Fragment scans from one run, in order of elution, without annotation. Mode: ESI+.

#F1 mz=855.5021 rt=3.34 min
169.1113 (4)
171.0910 (2)
197.1092 (8)
199.0886 (4)
263.1248 (21)
264.1282 (3)
280.1528 (3)
296.1848 (8)
298.1642 (21)
299.1671 (3)
360.1829 (100)
361.1861 (24)
362.1886 (3)
369.2415 (7)
379.2259 (3)
395.2579 (4)
397.2375 (38)
398.2405 (9)
459.2552 (5)
468.3138 (7)
469.3178 (2)
478.2982 (6)
496.3095 (34)
497.3124 (10)
593.3651 (3)
855.5018 (14)

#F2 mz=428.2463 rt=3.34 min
70.0299 (37)
72.0463 (9)
120.0532 (4)
169.1112 (31)
170.1152 (4)
171.0907 (27)
171.1267 (9)
181.0758 (6)
197.1090 (47)
198.1122 (6)
199.0883 (41)
199.1248 (9)
200.0919 (5)
209.0739 (3)
236.1242 (4)
263.1241 (69)
264.1280 (13)
279.1560 (7)
280.1519 (19)
296.1843 (44)
297.1863 (7)
298.1638 (100)
299.1677 (15)
300.1750 (4)
360.1824 (24)
361.1841 (6)
367.2592 (5)
369.2419 (22)
370.2451 (7)
379.2254 (11)
395.2221 (4)
395.2574 (15)
396.2588 (4)
397.2375 (88)
398.2397 (20)
399.2450 (4)

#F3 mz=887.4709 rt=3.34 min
120.0533 (6)
136.0498 (3)
155.0578 (7)
183.1284 (8)
211.1254 (6)
217.1163 (3)
233.1118 (7)
240.1561 (3)
245.1129 (4)
252.1198 (9)
261.1085 (9)
268.1526 (6)
326.1944 (4)
337.2137 (33)
338.2166 (7)
365.2095 (49)
366.2121 (10)
383.2222 (3)
390.1730 (3)
408.1848 (5)
480.2775 (55)
481.2798 (14)
482.2834 (3)
505.2425 (4)
512.2830 (5)
528.2803 (3)
562.2619 (5)
609.3403 (3)
627.3513 (9)
628.3527 (3)
724.4075 (3)
744.4097 (6)
772.4047 (14)
773.4077 (6)
849.4238 (3)
887.4699 (100)

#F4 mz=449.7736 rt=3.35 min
70.0297 (14)
86.0634 (14)
118.0587 (3)
120.0534 (29)
121.0571 (4)
142.0730 (5)
155.0583 (4)
169.0876 (3)
183.1281 (6)
197.0821 (5)
205.0192 (3)
214.1110 (4)
231.1522 (8)
278.1418 (5)
280.1368 (6)
294.1356 (3)
303.1414 (16)
323.1584 (3)
323.6591 (3)
328.6651 (7)
337.6708 (3)
342.6647 (8)
343.1684 (4)
351.6693 (100)
352.1704 (34)
352.6702 (9)
396.6953 (3)
413.2235 (6)
418.2112 (3)
425.2068 (48)
425.7076 (20)
426.2069 (8)
430.2498 (22)
431.2514 (7)
441.2171 (4)
447.2224 (5)

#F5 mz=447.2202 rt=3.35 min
70.0294 (22)
86.0637 (13)
116.0424 (47)
120.0527 (41)
136.0488 (11)
142.0716 (6)
155.0581 (26)
183.1291 (22)
197.0843 (5)
217.1157 (12)
231.1533 (6)
233.1112 (10)
240.1556 (6)
245.1126 (15)
252.1196 (9)
261.1089 (10)
280.1383 (6)
294.1331 (6)
302.1381 (6)
303.1401 (16)
328.6645 (8)
329.1737 (6)
337.2137 (12)
342.6629 (12)
351.6688 (100)
352.1709 (35)
352.6704 (7)
387.1959 (5)
399.1949 (6)
408.1869 (10)
413.2221 (6)
425.2069 (46)
425.7081 (25)
430.2494 (19)
431.2522 (7)
447.2209 (6)

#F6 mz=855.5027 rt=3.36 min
169.1114 (4)
171.0914 (2)
197.1087 (8)
199.0883 (5)
263.1249 (21)
264.1280 (3)
280.1531 (3)
296.1848 (9)
298.1644 (21)
299.1674 (3)
360.1832 (100)
361.1862 (24)
362.1891 (3)
369.2414 (7)
379.2264 (3)
395.2585 (5)
397.2382 (37)
398.2410 (9)
459.2550 (5)
468.3136 (7)
478.2980 (6)
496.3096 (32)
497.3127 (10)
593.3632 (3)
855.5012 (13)

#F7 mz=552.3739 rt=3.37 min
70.0300 (9)
86.0641 (6)
126.0285 (2)
183.1285 (37)
184.1315 (5)
211.1258 (49)
212.1291 (8)
229.1379 (100)
230.1411 (14)
306.2067 (4)
324.2173 (10)
325.2207 (2)
342.2288 (5)
439.2859 (3)
552.3738 (9)

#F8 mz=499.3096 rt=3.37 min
70.0301 (25)
72.0457 (5)
86.0640 (68)
118.0583 (15)
155.0578 (11)
183.1284 (39)
184.1312 (5)
185.1443 (5)
192.1132 (5)
211.1255 (17)
231.1537 (69)
232.1564 (11)
239.1344 (35)
240.1408 (17)
254.1395 (7)
256.1619 (20)
265.1516 (54)
274.1418 (7)
279.1487 (15)
296.1599 (11)
302.1373 (5)
313.1878 (14)
313.6810 (67)
314.1837 (29)
314.6844 (6)
327.6788 (100)
328.1809 (41)
328.6819 (6)
370.2261 (13)
370.7269 (7)
384.2234 (11)
384.7261 (5)
393.2183 (5)
410.2458 (7)
413.2236 (6)

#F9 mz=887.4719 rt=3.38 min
120.0528 (6)
136.0499 (4)
155.0576 (9)
183.1282 (12)
211.1259 (10)
217.1161 (4)
229.1375 (4)
233.1130 (8)
244.1137 (4)
245.1140 (6)
252.1183 (7)
261.1098 (12)
268.1519 (5)
326.1987 (4)
337.2137 (42)
338.2165 (9)
341.1715 (7)
365.2101 (53)
366.2135 (13)
383.2208 (13)
384.2256 (3)
399.1946 (4)
408.1847 (5)
480.2775 (61)
481.2808 (14)
505.2415 (5)
512.2793 (5)
562.2653 (5)
609.3391 (4)
627.3506 (13)
628.3530 (6)
724.4037 (3)
744.4127 (6)
772.4045 (15)
773.4099 (6)
887.4716 (100)

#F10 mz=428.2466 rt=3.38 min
70.0297 (45)
72.0462 (8)
136.0505 (5)
155.0565 (5)
166.0618 (5)
167.0956 (6)
169.1118 (32)
171.0905 (29)
171.1253 (6)
197.1089 (50)
198.1108 (8)
199.0882 (43)
200.0917 (6)
201.1059 (6)
209.0744 (6)
211.1254 (5)
236.1208 (5)
254.1360 (8)
263.1244 (80)
264.1310 (11)
280.1518 (20)
296.1852 (44)
297.1884 (9)
298.1633 (100)
299.1675 (19)
300.1733 (5)
353.2086 (5)
360.1825 (25)
361.1845 (5)
367.2637 (6)
369.2415 (15)
379.2234 (10)
380.2317 (5)
395.2595 (20)
397.2382 (83)
398.2419 (29)

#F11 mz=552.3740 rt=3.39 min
70.0300 (8)
86.0639 (6)
126.0281 (2)
183.1284 (38)
184.1315 (5)
211.1258 (49)
212.1289 (7)
229.1377 (100)
230.1408 (14)
306.2061 (4)
324.2174 (10)
325.2206 (2)
342.2292 (5)
439.2848 (3)
552.3732 (8)

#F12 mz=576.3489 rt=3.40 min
70.0299 (14)
86.0638 (33)
127.0601 (6)
155.0578 (14)
183.1286 (29)
211.1257 (20)
231.1537 (51)
232.1560 (6)
313.6825 (6)
317.1846 (6)
324.2170 (5)
327.6789 (5)
331.1824 (9)
342.1924 (18)
342.6941 (9)
356.1915 (12)
356.6929 (6)
390.7220 (43)
391.2235 (20)
391.7241 (5)
404.7193 (100)
405.2210 (55)
405.7231 (12)
410.2452 (13)
441.3019 (8)
447.2665 (30)
447.7677 (15)
448.2688 (5)
461.2640 (31)
461.7644 (15)
462.2686 (6)
503.8105 (5)
517.8067 (8)
518.3087 (8)
564.3263 (5)
574.3558 (31)

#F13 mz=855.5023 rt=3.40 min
86.0282 (2)
86.0640 (3)
115.0584 (3)
120.0536 (2)
136.0484 (2)
155.0580 (3)
169.1112 (6)
171.0533 (2)
189.0662 (2)
195.0909 (3)
197.1090 (6)
199.0901 (3)
213.1053 (4)
229.1367 (4)
263.1248 (21)
280.1538 (2)
296.1850 (6)
298.1643 (20)
299.1661 (3)
341.1725 (3)
360.1825 (100)
361.1861 (23)
362.1888 (3)
369.2411 (6)
395.2595 (5)
397.2379 (36)
398.2415 (9)
459.2528 (3)
460.2575 (2)
468.3130 (6)
469.3195 (2)
478.2978 (6)
496.3083 (28)
497.3141 (9)
644.0074 (2)
855.5001 (11)

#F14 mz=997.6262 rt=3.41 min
70.0292 (1)
115.0567 (1)
120.0530 (3)
127.0595 (2)
129.0760 (1)
132.0397 (1)
155.0562 (1)
171.0902 (1)
183.1261 (1)
189.0666 (2)
193.0773 (1)
207.0894 (1)
211.1257 (2)
213.1042 (2)
214.1105 (1)
226.1429 (1)
229.1005 (1)
229.1371 (2)
235.0909 (1)
244.1152 (2)
245.1146 (1)
258.1303 (1)
263.1262 (2)
341.1758 (1)
360.1809 (2)
441.2985 (2)
480.2736 (1)
512.2922 (1)
609.3456 (1)
751.4354 (1)
847.8954 (1)
848.4111 (1)
898.5529 (2)
899.5458 (1)
994.4507 (1)
997.6263 (100)

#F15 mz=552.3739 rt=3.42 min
70.0299 (12)
86.0640 (7)
98.0289 (2)
126.0277 (3)
183.1285 (41)
184.1317 (6)
211.1258 (50)
212.1292 (7)
229.1378 (100)
230.1413 (15)
306.2065 (4)
324.2171 (9)
325.2209 (2)
342.2288 (4)
421.2749 (2)
439.2857 (3)
552.3732 (8)

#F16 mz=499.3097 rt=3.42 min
70.0298 (28)
72.0460 (7)
86.0638 (68)
118.0591 (17)
120.0537 (5)
155.0586 (9)
183.1282 (41)
185.1437 (6)
192.1141 (7)
211.1262 (17)
217.1155 (5)
231.1533 (68)
232.1576 (11)
239.1340 (38)
240.1405 (20)
254.1409 (7)
256.1622 (22)
265.1513 (58)
274.1414 (9)
279.1482 (16)
296.1598 (13)
302.1383 (8)
313.1874 (17)
313.6809 (67)
314.1836 (29)
314.6830 (7)
327.6788 (100)
328.1802 (40)
328.6812 (8)
370.2243 (12)
384.2238 (11)
393.2168 (5)
410.2459 (8)
413.2261 (6)
441.2223 (5)

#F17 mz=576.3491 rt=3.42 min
70.0301 (15)
86.0639 (38)
118.0581 (4)
120.0527 (4)
127.0593 (9)
155.0579 (13)
183.1288 (30)
211.1262 (20)
231.1539 (48)
232.1567 (8)
313.6813 (7)
317.1837 (6)
324.2192 (6)
331.1818 (11)
342.1944 (14)
342.6944 (8)
356.1924 (13)
356.6913 (6)
390.7215 (37)
391.2234 (20)
391.7270 (5)
404.7189 (100)
405.2217 (46)
405.7219 (11)
410.2436 (13)
441.3008 (5)
447.2669 (21)
447.7667 (14)
448.2676 (6)
461.2651 (28)
461.7640 (13)
467.2689 (4)
517.8079 (8)
518.3073 (6)
564.3251 (5)
574.3563 (16)

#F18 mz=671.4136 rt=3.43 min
70.0297 (3)
86.0631 (2)
120.0525 (7)
126.0276 (5)
171.1273 (3)
195.0932 (4)
199.1240 (3)
217.1159 (9)
245.1124 (13)
263.1258 (3)
279.1570 (9)
342.1716 (5)
360.1838 (8)
376.2144 (22)
377.2183 (6)
473.2715 (100)
474.2747 (32)
475.2769 (5)

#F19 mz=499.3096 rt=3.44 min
70.0297 (44)
72.0455 (14)
86.0640 (100)
116.0422 (8)
118.0584 (20)
120.0526 (12)
155.0580 (17)
171.1271 (11)
183.1287 (43)
199.1239 (9)
211.1267 (21)
217.1161 (13)
231.1535 (86)
232.1558 (9)
239.1350 (40)
240.1408 (25)
245.1134 (8)
256.1624 (24)
265.1515 (73)
266.1541 (9)
274.1404 (10)
279.1493 (13)
296.1606 (15)
302.1361 (8)
313.1869 (23)
313.6810 (67)
314.1829 (32)
327.6790 (93)
328.1804 (48)
341.1887 (9)
342.1725 (12)
370.2249 (11)
370.7259 (9)
384.2234 (9)
410.2465 (11)
427.2697 (8)

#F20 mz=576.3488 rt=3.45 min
70.0294 (14)
86.0640 (36)
118.0586 (6)
120.0527 (6)
127.0592 (8)
155.0582 (16)
183.1282 (34)
211.1257 (25)
212.1286 (5)
229.1362 (8)
231.1535 (52)
240.1416 (5)
313.6804 (6)
317.1826 (6)
324.2153 (8)
327.6788 (6)
331.1832 (8)
342.1940 (15)
342.6963 (6)
356.1901 (8)
390.7220 (40)
391.2224 (18)
404.7198 (100)
405.2204 (49)
405.7222 (11)
410.2433 (13)
441.3001 (7)
447.2655 (22)
447.7649 (19)
461.2650 (19)
461.7658 (15)
467.2705 (5)
503.8119 (6)
517.8083 (7)
518.3066 (7)
564.3275 (6)

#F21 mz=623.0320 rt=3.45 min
269.9224 (5)
287.9357 (4)
289.9302 (7)
291.9265 (4)
331.9431 (12)
333.9396 (4)
351.1939 (6)
351.9504 (8)
353.9467 (5)
373.9555 (4)
393.9633 (22)
413.9702 (14)
415.9668 (13)
455.9830 (20)
457.9783 (7)
475.9905 (22)
477.9851 (37)
540.0038 (97)
541.0067 (9)
558.0148 (32)
559.0175 (4)
623.0312 (100)

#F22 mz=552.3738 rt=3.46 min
70.0303 (20)
86.0636 (16)
110.0416 (7)
115.0573 (5)
116.0427 (3)
120.0529 (11)
127.0592 (6)
129.0751 (9)
136.0502 (7)
141.0401 (3)
143.0570 (5)
147.0522 (6)
155.0599 (5)
171.0538 (4)
181.0740 (5)
183.1282 (43)
184.1311 (8)
195.0935 (3)
197.1075 (4)
209.0746 (3)
211.1256 (50)
212.1298 (7)
226.0993 (4)
226.1410 (3)
229.1376 (100)
230.1415 (14)
244.1144 (7)
263.1225 (5)
306.2049 (4)
323.1601 (5)
324.2177 (11)
341.1744 (7)
342.2326 (7)
367.2260 (3)
439.2840 (4)
552.3715 (5)

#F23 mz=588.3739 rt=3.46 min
70.0302 (18)
86.0639 (24)
110.0443 (3)
120.0534 (18)
121.0576 (3)
129.0755 (3)
136.0506 (3)
143.0921 (3)
183.1285 (71)
184.1305 (10)
199.1608 (8)
211.1254 (76)
212.1287 (8)
217.1159 (41)
218.1179 (7)
227.1584 (6)
231.1540 (11)
245.1126 (55)
246.1166 (8)
263.1240 (100)
264.1246 (12)
306.2064 (4)
324.2148 (19)
325.2208 (4)
358.2031 (26)
359.2054 (5)
376.2109 (6)
441.2985 (9)
442.2997 (3)
443.2951 (4)
471.2897 (9)
472.2945 (4)
473.2691 (4)
558.0148 (6)
586.3585 (11)
588.3726 (13)

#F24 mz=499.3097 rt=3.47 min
70.0300 (54)
72.0457 (14)
86.0636 (100)
116.0422 (20)
118.0583 (15)
120.0530 (23)
127.0601 (10)
155.0563 (12)
169.1103 (12)
171.1278 (13)
183.1279 (34)
197.1087 (18)
199.1238 (16)
211.1271 (17)
217.1167 (18)
231.1534 (68)
232.1572 (10)
239.1356 (44)
240.1396 (17)
242.1105 (9)
245.1107 (16)
256.1627 (27)
265.1525 (66)
279.1511 (10)
296.1590 (9)
302.1344 (11)
313.1855 (19)
313.6807 (66)
314.1820 (41)
327.6786 (87)
328.1805 (41)
342.1710 (19)
370.2241 (11)
410.2400 (9)
427.2691 (9)
455.2595 (10)

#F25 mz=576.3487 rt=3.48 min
70.0304 (23)
86.0639 (49)
115.0574 (14)
120.0535 (19)
130.9744 (18)
136.0500 (13)
155.0570 (14)
171.0548 (16)
183.1284 (50)
211.1252 (24)
217.1169 (13)
229.1371 (19)
231.1530 (46)
263.1215 (15)
301.1418 (15)
324.1601 (12)
342.1931 (18)
351.1905 (16)
356.1911 (13)
390.7197 (43)
404.7184 (78)
405.2214 (37)
405.7228 (14)
410.2507 (14)
420.6947 (14)
429.2055 (17)
429.7003 (22)
447.2656 (27)
447.7671 (18)
461.2626 (23)
499.7373 (100)
500.2399 (27)
502.7419 (18)
522.7415 (27)
523.2498 (12)
535.2563 (18)

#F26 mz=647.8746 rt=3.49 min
70.0299 (9)
86.0640 (4)
120.0527 (8)
126.0275 (6)
127.0585 (4)
129.0770 (3)
136.0491 (7)
155.0567 (3)
169.1138 (3)
171.0543 (5)
183.1281 (10)
195.0918 (6)
197.1084 (4)
211.1264 (11)
213.1049 (5)
226.1013 (5)
229.1364 (12)
230.0968 (5)
244.1125 (4)
263.1249 (54)
264.1288 (6)
296.1832 (4)
312.1777 (3)
313.1418 (4)
360.1826 (100)
361.1860 (23)
395.2559 (4)
397.2363 (4)
429.1966 (4)
440.2461 (5)
502.7378 (13)
503.2415 (5)
503.7377 (4)
523.2849 (5)
541.2955 (10)
542.3036 (4)

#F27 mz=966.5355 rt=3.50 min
169.1112 (3)
263.1247 (16)
264.1284 (2)
310.1280 (3)
360.1829 (100)
361.1858 (24)
362.1885 (3)
381.2055 (5)
409.2018 (16)
410.2052 (4)
459.2557 (3)
480.2776 (4)
508.2736 (19)
509.2768 (5)
607.3438 (7)
608.3465 (3)

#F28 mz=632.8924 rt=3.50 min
70.0296 (12)
86.0639 (36)
183.1286 (34)
185.1436 (7)
211.1259 (33)
231.1535 (71)
232.1572 (9)
324.2172 (10)
376.2076 (18)
376.7098 (9)
398.7383 (17)
399.2390 (10)
404.7195 (24)
405.2210 (13)
412.7357 (22)
413.2368 (12)
432.7515 (9)
441.3024 (18)
447.2671 (28)
447.7674 (15)
461.2636 (100)
461.7654 (61)
462.2663 (17)
503.8099 (30)
504.3101 (20)
504.8128 (5)
517.8082 (50)
518.3082 (36)
518.8113 (9)
523.3315 (8)
547.8350 (6)
560.3564 (6)
560.8557 (6)
574.3496 (19)
574.8527 (14)
632.8924 (10)

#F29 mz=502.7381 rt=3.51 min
70.0298 (9)
86.0640 (7)
120.0532 (59)
121.0574 (7)
169.1119 (4)
263.1227 (5)
287.1266 (9)
309.1404 (5)
323.1562 (11)
349.6529 (9)
358.6590 (15)
359.1617 (7)
360.1850 (5)
371.6678 (10)
372.1685 (6)
380.6727 (18)
381.1758 (7)
384.1820 (8)
396.6939 (16)
397.1957 (10)
398.1812 (7)
407.1878 (48)
407.6881 (23)
408.1891 (6)
420.1516 (5)
420.1929 (18)
420.6970 (12)
429.2021 (84)
429.7025 (42)
430.2034 (15)
474.1992 (9)
480.7241 (21)
481.2259 (13)
493.7295 (9)
494.2353 (7)
502.7384 (100)

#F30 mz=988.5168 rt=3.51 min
169.1119 (1)
189.0657 (1)
263.1249 (6)
264.1263 (1)
360.1830 (38)
361.1861 (11)
362.1894 (1)
381.2109 (1)
409.2006 (4)
459.2565 (1)
460.2593 (1)
480.2738 (2)
508.2726 (6)
509.2702 (1)
607.3434 (2)
608.3471 (1)
841.4539 (3)
842.4462 (1)
944.4938 (2)
945.4866 (1)
946.4759 (1)
960.4553 (11)
961.4587 (7)
962.4598 (2)
963.4630 (1)
986.5384 (1)
988.5175 (100)

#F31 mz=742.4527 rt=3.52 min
70.0299 (7)
86.0639 (7)
120.0532 (8)
127.0598 (20)
155.0579 (48)
183.1284 (79)
184.1312 (9)
211.1258 (100)
212.1291 (13)
217.1157 (12)
223.1270 (7)
227.1584 (6)
231.1536 (33)
245.1127 (15)
274.1418 (10)
284.1261 (27)
302.1384 (25)
324.2174 (40)
325.2215 (8)
358.2032 (6)
370.2045 (12)
371.2011 (16)
399.1955 (27)
400.1980 (7)
441.3019 (79)
442.3045 (22)
484.2883 (24)
485.2917 (8)
512.2836 (27)
513.2871 (10)
588.3745 (5)
597.3758 (16)
598.3772 (7)
625.3696 (29)
626.3742 (13)
742.4517 (34)

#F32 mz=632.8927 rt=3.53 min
70.0300 (16)
86.0638 (44)
155.0571 (7)
183.1286 (39)
211.1258 (37)
231.1533 (82)
232.1564 (9)
313.6815 (7)
324.2169 (13)
327.6811 (9)
376.2081 (19)
376.7092 (10)
398.7381 (22)
399.2405 (12)
404.7200 (25)
405.2215 (15)
412.7373 (24)
413.2365 (14)
432.7527 (9)
441.3018 (19)
447.2666 (33)
447.7679 (18)
461.2640 (100)
461.7644 (60)
462.2661 (20)
503.8107 (29)
504.3102 (24)
504.8129 (7)
517.8070 (50)
518.3089 (34)
518.8120 (10)
523.3337 (11)
574.3498 (17)
574.8521 (15)
580.3538 (7)
632.8908 (11)

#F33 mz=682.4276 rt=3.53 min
70.0299 (11)
86.0639 (42)
183.1285 (34)
185.1444 (83)
186.1476 (11)
211.1257 (42)
213.1415 (48)
231.1536 (100)
232.1570 (14)
270.1671 (11)
324.2173 (21)
404.7198 (29)
405.2217 (15)
441.3019 (40)
442.3051 (11)
447.2665 (13)
448.2743 (14)
461.2640 (34)
461.7657 (21)
462.2711 (30)
462.7737 (14)
496.8028 (15)
510.7999 (91)
511.3015 (65)
511.8028 (20)
517.8080 (20)
518.3092 (14)
553.3455 (24)
553.8465 (16)
567.3433 (66)
567.8446 (53)
568.3463 (19)
623.8867 (37)
624.3881 (32)
624.8896 (11)
682.4274 (23)

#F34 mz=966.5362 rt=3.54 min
169.1118 (3)
197.1080 (2)
263.1248 (16)
264.1265 (3)
360.1831 (100)
361.1860 (22)
362.1888 (3)
381.2050 (5)
409.2018 (17)
410.2057 (4)
459.2544 (3)
480.2784 (5)
508.2732 (22)
509.2781 (5)
607.3442 (7)
608.3452 (4)

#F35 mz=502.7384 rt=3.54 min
70.0302 (24)
86.0652 (9)
120.0531 (98)
121.0565 (8)
167.0584 (13)
183.1280 (16)
263.1253 (12)
266.0991 (11)
287.1245 (16)
302.1372 (27)
323.1556 (15)
349.6546 (13)
351.1935 (24)
351.6664 (9)
358.6584 (22)
371.6693 (10)
372.1685 (8)
380.6736 (18)
384.1851 (11)
396.6946 (20)
397.1970 (9)
398.1855 (8)
407.1890 (57)
407.6913 (30)
408.1911 (8)
420.1466 (9)
420.1969 (31)
420.6954 (14)
429.2019 (100)
429.7018 (60)
430.2055 (12)
431.2041 (9)
474.1994 (13)
480.7261 (31)
481.2265 (17)
502.7371 (97)

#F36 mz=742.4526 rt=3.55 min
70.0302 (7)
86.0639 (6)
120.0529 (9)
127.0598 (21)
155.0580 (46)
183.1285 (79)
184.1323 (10)
189.0665 (10)
211.1257 (100)
212.1290 (12)
217.1159 (13)
223.1265 (6)
231.1536 (34)
245.1124 (14)
274.1414 (11)
284.1266 (24)
302.1383 (25)
324.2180 (45)
325.2195 (9)
370.2055 (11)
371.2002 (16)
399.1948 (28)
400.1988 (8)
441.3018 (93)
442.3048 (27)
443.3032 (6)
484.2881 (26)
485.2930 (8)
512.2845 (28)
513.2861 (11)
588.3748 (7)
597.3757 (20)
598.3794 (6)
625.3707 (33)
626.3748 (14)
742.4525 (35)

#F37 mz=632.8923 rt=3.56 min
70.0301 (16)
86.0640 (43)
183.1283 (43)
184.1307 (7)
211.1262 (43)
212.1294 (8)
229.1371 (13)
231.1532 (80)
232.1566 (10)
324.2166 (13)
327.6794 (8)
376.2093 (19)
376.7108 (10)
398.7390 (23)
399.2395 (9)
404.7192 (23)
405.2230 (13)
412.7350 (28)
413.2389 (14)
432.7530 (9)
441.3011 (19)
447.2666 (30)
447.7676 (22)
448.2697 (8)
461.2634 (100)
461.7654 (57)
462.2670 (17)
503.8090 (32)
504.3102 (18)
517.8077 (47)
518.3089 (35)
518.8125 (10)
523.3304 (11)
574.3513 (16)
574.8524 (13)
632.8896 (10)

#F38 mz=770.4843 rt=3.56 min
120.0530 (4)
169.1115 (2)
171.1274 (4)
195.0930 (3)
197.1098 (4)
199.1251 (9)
217.1148 (3)
245.1131 (6)
279.1565 (5)
296.1835 (2)
342.1722 (4)
360.1843 (5)
376.2150 (12)
377.2194 (3)
395.2581 (2)
473.2714 (100)
474.2747 (30)
475.2791 (5)
572.3427 (5)
770.4853 (3)

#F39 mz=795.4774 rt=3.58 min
70.0302 (13)
86.0638 (25)
169.1113 (12)
183.1283 (24)
197.1094 (11)
199.0885 (20)
209.0742 (17)
211.1258 (34)
227.0857 (19)
231.1535 (56)
280.1525 (39)
308.1484 (20)
324.2174 (19)
326.1609 (30)
393.2414 (31)
421.2379 (20)
439.2499 (27)
441.3016 (43)
442.3046 (12)
478.2616 (23)
496.2722 (17)
552.3192 (12)
552.8198 (10)
566.3181 (18)
566.8185 (14)
614.8439 (16)
615.3480 (13)
623.8513 (10)
671.3864 (11)
680.3926 (26)
680.8950 (22)
681.3987 (11)
736.9372 (19)
737.4389 (20)
737.9392 (11)
795.4764 (100)

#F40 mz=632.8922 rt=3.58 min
70.0297 (21)
86.0636 (34)
120.0529 (7)
136.0490 (7)
171.0892 (7)
183.1297 (33)
187.0881 (7)
211.1251 (31)
229.1373 (34)
231.1530 (66)
232.1554 (13)
324.2162 (7)
325.1978 (7)
327.6783 (9)
376.2093 (25)
376.7129 (8)
398.7379 (17)
399.2367 (10)
404.7195 (24)
405.2208 (11)
412.7366 (20)
413.2379 (11)
441.3052 (19)
447.2665 (41)
447.7711 (16)
461.2634 (100)
461.7646 (52)
462.2675 (15)
503.8115 (22)
504.3090 (18)
517.8041 (36)
518.3085 (28)
523.3378 (8)
560.3546 (8)
574.3474 (10)
574.8565 (8)

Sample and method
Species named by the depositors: Skin microbe isolates
Mass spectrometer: impact HD
Preparation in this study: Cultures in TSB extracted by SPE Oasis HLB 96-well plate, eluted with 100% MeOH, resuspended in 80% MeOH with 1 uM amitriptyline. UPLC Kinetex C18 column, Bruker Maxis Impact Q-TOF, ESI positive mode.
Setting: human skin isolate
Material: culture extract of skin isolate
Extract: SPE HLB, 100% MeOH elution
Medium: TSB
Study: Human Skin Microbiome Isolates
